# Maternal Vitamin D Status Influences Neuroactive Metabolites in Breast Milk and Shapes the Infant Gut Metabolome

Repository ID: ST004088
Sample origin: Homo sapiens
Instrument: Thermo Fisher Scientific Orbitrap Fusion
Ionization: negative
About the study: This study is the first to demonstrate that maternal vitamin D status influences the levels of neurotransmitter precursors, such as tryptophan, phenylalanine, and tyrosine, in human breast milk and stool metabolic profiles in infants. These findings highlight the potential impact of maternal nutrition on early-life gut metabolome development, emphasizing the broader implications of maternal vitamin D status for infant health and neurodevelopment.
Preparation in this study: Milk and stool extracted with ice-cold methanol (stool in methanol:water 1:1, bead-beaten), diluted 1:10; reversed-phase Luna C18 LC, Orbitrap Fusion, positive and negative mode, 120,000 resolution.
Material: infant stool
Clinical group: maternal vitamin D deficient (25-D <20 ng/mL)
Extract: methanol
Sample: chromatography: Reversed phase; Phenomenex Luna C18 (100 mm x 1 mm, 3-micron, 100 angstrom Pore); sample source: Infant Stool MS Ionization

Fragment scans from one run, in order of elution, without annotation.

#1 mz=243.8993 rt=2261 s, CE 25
[202.1138,31]
[202.1010,95]
[202.0788,1000]
[197.9071,22]
[150.9660,22]
[150.9417,23]
[150.9341,30]
[61.9879,83]

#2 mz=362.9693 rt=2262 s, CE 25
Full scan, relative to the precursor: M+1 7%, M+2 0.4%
[318.9801,215]
[202.1074,53]
[202.1012,94]
[202.0788,1000]
[202.0442,52]
[168.9893,243]
[118.9923,79]

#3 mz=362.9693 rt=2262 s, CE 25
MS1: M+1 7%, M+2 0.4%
[318.9800,186]
[202.8864,27]
[202.1148,24]
[202.1074,40]
[202.1011,86]
[202.0788,1000]
[202.0500,73]
[202.0444,43]
[168.9893,175]
[118.9923,65]

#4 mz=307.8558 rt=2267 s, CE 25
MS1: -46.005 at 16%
[235.8715,40]
[217.8607,82]
[202.8880,30]
[202.1192,25]
[202.1075,46]
[202.1011,105]
[202.0788,1000]
[202.0441,48]
[189.8656,45]
[145.9307,24]

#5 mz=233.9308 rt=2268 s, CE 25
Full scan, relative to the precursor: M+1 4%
[202.8880,37]
[202.1077,36]
[202.1010,93]
[202.0788,1000]
[150.9423,27]
[150.9357,32]
[143.9354,76]
[99.9453,76]

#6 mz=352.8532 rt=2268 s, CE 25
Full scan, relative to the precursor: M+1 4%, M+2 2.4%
[236.8790,44]
[218.8685,52]
[202.1074,54]
[202.1012,94]
[202.0788,1000]
[190.9284,47]
[174.8786,67]
[146.9384,136]
[118.9433,35]
[102.9485,92]

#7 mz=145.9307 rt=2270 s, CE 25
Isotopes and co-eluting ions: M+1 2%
[101.0608,1000]
[97.9415,623]
[83.0499,987]
[77.8747,604]
[63.9392,593]
[59.0203,571]

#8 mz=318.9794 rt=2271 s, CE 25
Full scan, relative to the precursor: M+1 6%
[318.9798,466]
[202.1075,46]
[202.1008,103]
[202.0788,1000]
[202.0426,31]
[202.0386,44]
[168.9893,760]
[118.9923,334]

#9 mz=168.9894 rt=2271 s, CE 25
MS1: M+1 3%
[168.9893,1000]
[125.7319,35]
[125.5954,25]
[96.2077,23]
[89.1417,23]
[86.3029,24]
[82.3091,24]
[73.3812,27]
[59.2249,23]
[57.9162,24]

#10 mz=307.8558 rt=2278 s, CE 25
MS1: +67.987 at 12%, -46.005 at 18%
[217.8606,94]
[202.1135,34]
[202.1075,30]
[202.1010,100]
[202.0788,1000]
[202.0504,81]
[189.8662,30]
[173.8706,62]
[145.9310,34]
[101.9407,32]

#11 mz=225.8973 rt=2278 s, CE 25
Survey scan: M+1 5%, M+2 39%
[202.8872,27]
[202.1132,39]
[202.1076,30]
[202.1011,101]
[202.0788,1000]
[202.0504,82]
[150.9409,24]
[135.9018,80]
[91.9117,68]

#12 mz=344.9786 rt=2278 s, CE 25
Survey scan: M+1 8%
[202.8869,38]
[202.1074,45]
[202.1011,107]
[202.0788,1000]
[201.0708,22]

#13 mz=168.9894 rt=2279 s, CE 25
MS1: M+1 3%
[168.9894,1000]
[166.3477,33]
[161.0105,31]
[135.1678,30]
[71.1517,31]

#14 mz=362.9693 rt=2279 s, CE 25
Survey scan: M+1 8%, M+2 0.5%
[318.9803,137]
[202.1074,46]
[202.1012,113]
[202.0788,1000]
[202.0433,61]
[168.9893,172]
[118.9922,45]

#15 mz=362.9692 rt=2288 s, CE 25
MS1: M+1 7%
[318.9801,220]
[202.1137,36]
[202.1011,107]
[202.0788,1000]
[202.0500,76]
[168.9893,243]
[118.9923,77]

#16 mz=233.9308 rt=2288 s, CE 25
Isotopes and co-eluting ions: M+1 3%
[202.8865,29]
[202.1136,33]
[202.1011,100]
[202.0788,1000]
[202.0500,92]
[202.0385,43]
[150.9413,22]
[143.9354,52]
[99.9453,58]

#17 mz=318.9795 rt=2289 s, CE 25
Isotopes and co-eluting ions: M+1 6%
[318.9797,450]
[202.1139,30]
[202.1008,110]
[202.0788,1000]
[169.9931,23]
[168.9893,652]
[118.9924,252]

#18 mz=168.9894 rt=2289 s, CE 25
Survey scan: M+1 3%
[168.9893,1000]
[150.9412,30]
[132.9566,27]
[66.9886,26]

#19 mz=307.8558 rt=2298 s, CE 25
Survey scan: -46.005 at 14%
[217.8607,100]
[202.1141,30]
[202.1013,101]
[202.0788,1000]
[202.0497,92]
[189.8658,38]
[173.8710,56]
[145.9305,38]

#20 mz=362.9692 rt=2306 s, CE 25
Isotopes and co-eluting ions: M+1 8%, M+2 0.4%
[318.9800,219]
[202.1136,38]
[202.1074,31]
[202.1012,103]
[202.0788,1000]
[202.0504,70]
[168.9893,214]
[118.9923,60]

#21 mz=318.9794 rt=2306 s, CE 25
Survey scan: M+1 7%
[318.9795,482]
[202.1136,29]
[202.1074,39]
[202.1011,98]
[202.0788,1000]
[202.0500,78]
[202.0385,36]
[168.9893,619]
[118.9924,249]

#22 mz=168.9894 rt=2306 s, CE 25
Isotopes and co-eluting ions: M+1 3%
[168.9893,1000]
[154.0977,30]
[150.9421,43]
[150.9336,74]
[73.0569,31]

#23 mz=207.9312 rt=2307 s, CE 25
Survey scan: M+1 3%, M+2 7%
[202.8879,32]
[202.1137,34]
[202.1012,100]
[202.0788,1000]
[202.0504,83]
[162.9832,31]
[150.9373,27]
[145.9305,58]
[117.9356,40]
[101.9406,81]

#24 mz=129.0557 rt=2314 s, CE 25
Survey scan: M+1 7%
[129.0557,1000]
[90.2048,480]
[84.7196,603]
[65.9190,493]
[59.0159,500]
[58.8182,453]

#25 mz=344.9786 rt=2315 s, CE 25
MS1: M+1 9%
[280.9828,27]
[202.8865,21]
[202.1012,111]
[202.0788,1000]
[202.0498,87]
[202.0444,48]
[202.0164,22]

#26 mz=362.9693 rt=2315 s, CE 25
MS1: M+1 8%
[318.9800,268]
[202.1074,40]
[202.1011,92]
[202.0788,1000]
[202.0499,82]
[201.0712,22]
[168.9893,231]
[118.9922,63]

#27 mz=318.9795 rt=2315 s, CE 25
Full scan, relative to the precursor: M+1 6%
[318.9798,535]
[202.1138,35]
[202.1009,112]
[202.0788,1000]
[168.9893,647]
[118.9924,231]

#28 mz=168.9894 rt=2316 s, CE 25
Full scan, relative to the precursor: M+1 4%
[168.9893,1000]
[150.9627,32]
[150.9392,49]
[150.9308,26]
[150.9151,26]
[150.9081,31]
[66.0945,31]

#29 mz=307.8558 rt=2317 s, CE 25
[217.8607,86]
[202.1141,27]
[202.1011,104]
[202.0788,1000]
[202.0498,96]
[173.8707,55]
[145.9304,32]

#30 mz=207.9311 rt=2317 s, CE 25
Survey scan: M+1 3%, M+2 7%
[202.8869,36]
[202.1137,40]
[202.1010,101]
[202.0788,1000]
[202.0505,81]
[202.0381,38]
[150.9404,32]
[145.9307,55]
[117.9356,32]
[101.9406,83]

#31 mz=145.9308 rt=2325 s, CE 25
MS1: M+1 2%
[142.1821,316]
[131.1381,371]
[101.0605,1000]
[91.9329,378]
[83.0499,705]

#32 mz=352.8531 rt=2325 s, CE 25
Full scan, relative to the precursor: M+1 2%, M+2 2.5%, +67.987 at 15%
[218.8684,50]
[202.1145,33]
[202.1073,44]
[202.1010,93]
[202.0788,1000]
[202.0500,79]
[190.9287,36]
[174.8784,49]
[146.9386,79]
[102.9485,50]

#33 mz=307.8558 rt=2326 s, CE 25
[217.8606,105]
[202.1010,90]
[202.0788,1000]
[173.8709,42]
[145.9309,26]
[101.9408,26]

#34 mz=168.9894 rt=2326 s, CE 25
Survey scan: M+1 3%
[168.9893,1000]
[104.4785,27]
[101.5307,25]
[94.9768,29]
[93.7259,28]
[71.5289,26]
[66.3054,24]
[64.3112,25]
[59.0746,28]
[51.7618,28]

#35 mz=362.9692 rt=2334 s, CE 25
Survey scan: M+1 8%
[318.9800,204]
[202.1074,44]
[202.1012,103]
[202.0788,1000]
[168.9893,242]
[118.9923,90]

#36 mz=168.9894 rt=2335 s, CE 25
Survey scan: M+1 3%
[168.9893,1000]
[78.9495,28]
[65.0261,30]
[64.0812,26]

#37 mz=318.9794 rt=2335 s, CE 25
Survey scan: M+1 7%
[318.9800,408]
[202.1135,33]
[202.1075,34]
[202.1009,94]
[202.0788,1000]
[202.0504,75]
[168.9893,654]
[118.9923,260]

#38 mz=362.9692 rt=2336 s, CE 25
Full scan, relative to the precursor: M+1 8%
[318.9800,108]
[202.8878,36]
[202.1074,51]
[202.1012,108]
[202.0788,1000]
[168.9894,162]
[118.9923,39]

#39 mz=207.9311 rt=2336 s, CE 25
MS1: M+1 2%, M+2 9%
[202.8883,42]
[202.1074,56]
[202.1010,99]
[202.0788,1000]
[202.0440,54]
[162.9830,24]
[145.9306,51]
[117.9358,40]
[106.9434,21]
[101.9407,60]

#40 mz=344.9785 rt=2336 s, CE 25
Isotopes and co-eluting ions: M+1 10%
[280.9826,27]
[202.8891,36]
[202.1075,50]
[202.1010,97]
[202.0788,1000]
[202.0441,49]
[202.0040,24]
[201.0712,31]

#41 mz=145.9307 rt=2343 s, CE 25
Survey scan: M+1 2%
[101.0604,610]
[85.7796,464]
[83.0500,1000]
[63.6301,439]
[61.4924,462]
[54.5194,489]
[52.3715,493]

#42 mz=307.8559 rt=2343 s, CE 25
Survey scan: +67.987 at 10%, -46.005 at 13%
[217.8606,74]
[202.8875,46]
[202.1073,48]
[202.1012,87]
[202.0788,1000]
[202.0497,75]
[202.0447,40]
[173.8707,30]
[145.9305,27]
[101.9408,24]

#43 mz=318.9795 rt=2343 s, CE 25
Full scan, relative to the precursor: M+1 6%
[318.9797,403]
[202.8892,22]
[202.1141,22]
[202.1075,61]
[202.1012,112]
[202.0788,1000]
[168.9893,697]
[118.9923,294]

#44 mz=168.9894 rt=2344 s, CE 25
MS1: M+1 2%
[168.9893,1000]
[150.9392,42]
[136.4046,24]
[105.5455,25]
[102.4584,29]
[87.9756,29]
[70.7593,29]

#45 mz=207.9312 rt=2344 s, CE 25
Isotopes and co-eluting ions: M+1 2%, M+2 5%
[202.8861,51]
[202.1073,55]
[202.1013,91]
[202.0788,1000]
[162.9827,45]
[150.9438,23]
[145.9306,81]
[127.8699,25]
[118.9925,20]
[101.9406,80]

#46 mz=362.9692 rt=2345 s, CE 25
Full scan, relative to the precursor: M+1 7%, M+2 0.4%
[318.9799,207]
[202.8875,28]
[202.1196,22]
[202.1074,44]
[202.1010,107]
[202.0788,1000]
[202.0503,50]
[202.0442,55]
[168.9893,208]
[118.9923,61]

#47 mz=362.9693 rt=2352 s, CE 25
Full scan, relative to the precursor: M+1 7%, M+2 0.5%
[318.9800,184]
[202.1074,47]
[202.1012,93]
[202.0788,1000]
[201.0712,23]
[168.9893,193]
[118.9922,60]

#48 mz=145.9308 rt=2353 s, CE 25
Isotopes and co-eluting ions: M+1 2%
[111.0597,401]
[107.0670,391]
[102.9486,1000]
[87.0411,376]
[58.9586,820]

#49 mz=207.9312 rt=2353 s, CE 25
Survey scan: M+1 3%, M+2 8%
[202.1135,37]
[202.1010,86]
[202.0788,1000]
[202.0504,85]
[162.9827,38]
[150.9364,23]
[145.9308,38]
[118.9928,35]
[117.9357,33]
[101.9406,81]

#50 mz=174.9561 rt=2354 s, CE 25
[150.9580,296]
[150.9417,338]
[150.9342,333]
[150.9181,241]
[146.9611,1000]
[118.9661,584]

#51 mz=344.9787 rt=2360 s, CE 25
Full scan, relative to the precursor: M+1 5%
[280.9829,28]
[202.1075,43]
[202.1011,102]
[202.0788,1000]
[202.0499,63]
[202.0444,52]

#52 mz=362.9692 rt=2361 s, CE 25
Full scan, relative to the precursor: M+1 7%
[318.9801,177]
[202.8885,43]
[202.1079,51]
[202.1011,99]
[202.0788,1000]
[168.9893,197]
[118.9924,62]

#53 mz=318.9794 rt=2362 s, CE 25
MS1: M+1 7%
[318.9797,521]
[202.8885,52]
[202.1075,58]
[202.1008,100]
[202.0788,1000]
[168.9893,628]
[118.9923,260]

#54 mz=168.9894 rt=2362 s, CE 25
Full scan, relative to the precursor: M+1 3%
[168.9893,1000]
[150.9391,37]
[150.9151,30]
[96.9380,26]

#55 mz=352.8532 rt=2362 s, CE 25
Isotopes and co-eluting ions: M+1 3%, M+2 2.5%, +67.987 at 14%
[218.8685,46]
[202.1198,25]
[202.1075,42]
[202.1011,107]
[202.0788,1000]
[190.9289,21]
[174.8786,26]
[146.9384,54]
[102.9486,36]

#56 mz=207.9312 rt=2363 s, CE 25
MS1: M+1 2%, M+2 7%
[202.1077,38]
[202.1010,99]
[202.0788,1000]
[162.9824,23]
[145.9309,46]
[127.8703,25]
[118.9928,28]
[117.9357,41]
[101.9406,92]

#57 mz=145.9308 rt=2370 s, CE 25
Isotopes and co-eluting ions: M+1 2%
[102.9484,823]
[92.0995,499]
[78.1120,515]
[70.0016,488]
[59.0134,692]
[58.9585,1000]
[55.0585,457]
